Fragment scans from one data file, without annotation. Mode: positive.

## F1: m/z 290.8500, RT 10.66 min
s, above 20% of base peak: [206.8140]
w, below 5%: [223.0496]

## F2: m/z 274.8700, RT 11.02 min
s, above 20% of base peak: [190.8259,206.7621,122.7995]

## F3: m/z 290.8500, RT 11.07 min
s, above 20% of base peak: [206.7971]
w, below 5%: [122.8510]

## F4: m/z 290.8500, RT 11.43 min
s, above 20% of base peak: [206.8043]
w, below 5%: [204.8549]

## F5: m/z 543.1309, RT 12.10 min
s, above 20% of base peak: [381.1343]
m, 5-20%: [363.0726]

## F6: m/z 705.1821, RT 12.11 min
s, above 20% of base peak: [543.2265,525.2127]
m, 5-20%: [381.1494]
w, below 5%: [363.1982,533.3047]

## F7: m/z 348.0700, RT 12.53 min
s, above 20% of base peak: [135.9414]
w, below 5%: [118.9765]

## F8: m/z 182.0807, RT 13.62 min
s, above 20% of base peak: [164.9871,135.9613]

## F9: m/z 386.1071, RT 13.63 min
s, above 20% of base peak: [182.0142]
m, 5-20%: [165.0469]
w, below 5%: [136.0449,146.9965]

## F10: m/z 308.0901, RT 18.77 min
s, above 20% of base peak: [180.9745,179.0106,180.0282,163.9313]
m, 5-20%: [235.0366,162.9608,161.9481,234.0582,292.0871]
w, below 5%: [291.0883,233.1529,293.1185]

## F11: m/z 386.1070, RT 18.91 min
s, above 20% of base peak: [182.0909]
m, 5-20%: [164.9882,135.9855]
w, below 5%: [146.9572,223.8977]

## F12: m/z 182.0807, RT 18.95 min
s, above 20% of base peak: [164.9351,135.9820]

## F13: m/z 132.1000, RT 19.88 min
s, above 20% of base peak: [85.9937]

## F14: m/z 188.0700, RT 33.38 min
s, above 20% of base peak: [145.9610]
m, 5-20%: [143.9660]
w, below 5%: [169.9913]

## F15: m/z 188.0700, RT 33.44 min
s, above 20% of base peak: [145.9152]
m, 5-20%: [143.9931]
w, below 5%: [169.9993]

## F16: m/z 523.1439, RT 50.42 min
s, above 20% of base peak: [361.1854,347.2373]

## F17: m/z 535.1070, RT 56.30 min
s, above 20% of base peak: [359.1280]

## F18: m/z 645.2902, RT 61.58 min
s, above 20% of base peak: [614.3143,613.3856]
m, 5-20%: [523.2363,522.2033]
w, below 5%: [491.2686,596.4238,490.2471,449.3338,493.2728,492.1770]

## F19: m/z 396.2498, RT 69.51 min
s, above 20% of base peak: [298.2592]
m, 5-20%: [378.4353,280.2900]
w, below 5%: [377.8146]

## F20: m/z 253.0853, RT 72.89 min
s, above 20% of base peak: [151.0979,152.0539,130.0605]
m, 5-20%: [238.9374,236.1299,128.8991,198.0871,226.0484,238.1714,217.9769,169.8907,196.9062,235.1387]
w, below 5%: [212.2402,175.9279,225.2208,153.0958,185.9279,168.0054,188.1091,205.9427,109.8844,211.0089,213.0038,195.2117,167.0199,179.2224,141.1285,145.9801,159.1593,184.9797,193.7838,116.0067]

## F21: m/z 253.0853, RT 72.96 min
s, above 20% of base peak: [150.9570,152.0016]
m, 5-20%: [129.9658,128.9570,226.2198,239.1180,183.0611,240.1844,183.9929]
w, below 5%: [238.1342,154.9533,236.1577,121.0534,198.0511,170.1996,186.1143,171.0591,179.1490,217.9551,180.0258,176.0887,158.1346,107.0976]

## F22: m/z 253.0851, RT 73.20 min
s, above 20% of base peak: [150.9496]
m, 5-20%: [238.0813,178.9432,185.1344,225.1701,152.0722,128.9976]
w, below 5%: [251.1160,197.0272,193.9158,166.0004,154.1000]

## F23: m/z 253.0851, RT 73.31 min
s, above 20% of base peak: [253.0832,151.0013,151.9187]
m, 5-20%: [239.1540,226.0826]
w, below 5%: [130.0700,128.8780,237.9863,186.1980,239.9072,179.1127,104.0738,180.1544,181.1301,208.2155]

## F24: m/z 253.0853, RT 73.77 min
s, above 20% of base peak: [150.9280,152.0190,239.0717]
m, 5-20%: [226.1086,238.0875,196.9526,168.0490,130.0037,128.9193,236.1718]
w, below 5%: [198.1418,180.1128,211.1745,212.1987,153.0633,141.9630,102.9109,251.1542,104.9412,155.1358,170.0915,183.0843]

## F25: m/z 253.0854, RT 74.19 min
s, above 20% of base peak: [150.9908,152.0024,239.0972]
m, 5-20%: [236.1529,208.1414,218.1386,211.0421,235.2388,128.9550,153.0891,130.1046,168.0314,198.1631,183.1692,238.0183]
w, below 5%: [170.0939,180.0749,240.0417,142.0654,236.9791,206.1475,166.1786,221.9845,184.9089,133.8356,136.0980,77.9297,176.0587,191.0590,223.1211]

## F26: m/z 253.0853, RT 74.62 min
s, above 20% of base peak: [253.0881,151.0418,151.9611,235.9362,239.0629]
m, 5-20%: [226.1564,129.0142,218.1429,167.1441,208.1646]
w, below 5%: [129.8990,236.9652,169.0839,225.1243,237.9386,141.8401,186.0343,102.9493,183.2010,152.8370,106.9432,170.1080,157.9407,180.1719,179.1042,239.8999,198.1128,195.0910,223.0759,209.1626,167.9279,86.0478,161.2009,78.9090,155.1992,184.9816]

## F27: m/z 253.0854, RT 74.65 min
s, above 20% of base peak: [151.9435,151.0271,236.2688,226.1624]
m, 5-20%: [239.0224,212.1624,218.0248,180.0540,186.1261,130.1228,129.1068,176.0406,238.0831,146.0973,198.0355,194.1028,168.0934,109.8691]
w, below 5%: [205.9979,103.9832,237.2539,153.0107,140.8916,160.9473,183.1828,192.0925,184.1737,148.1624,213.0956,133.1290,195.1844,108.0457,208.2089,119.1085,211.0057,159.9747]

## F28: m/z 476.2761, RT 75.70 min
s, above 20% of base peak: [458.1852,335.3867]
m, 5-20%: [415.2981]
w, below 5%: [459.2863,261.3229]

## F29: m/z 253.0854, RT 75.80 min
s, above 20% of base peak: [253.0835,151.0467,235.1626]
m, 5-20%: [238.0548,225.1945,217.1986,128.9202,197.1197]
w, below 5%: [151.9610,199.0554,239.0762,169.0258,102.9717,209.0737,167.0571,195.0922,182.1938,232.8506,164.9975,207.1466,179.1300,191.1418,152.9078,104.9213]

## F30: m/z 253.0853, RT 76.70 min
s, above 20% of base peak: [151.0686]
m, 5-20%: [194.9344,225.1153,238.0086,234.7465,128.9419,197.0830,151.9939]
w, below 5%: [217.1871,185.1120,239.1005,135.1150,157.1712,146.8858,211.0621,179.0475,103.0275,165.0342,167.1119,212.1771]

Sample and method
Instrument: LTQ-FT
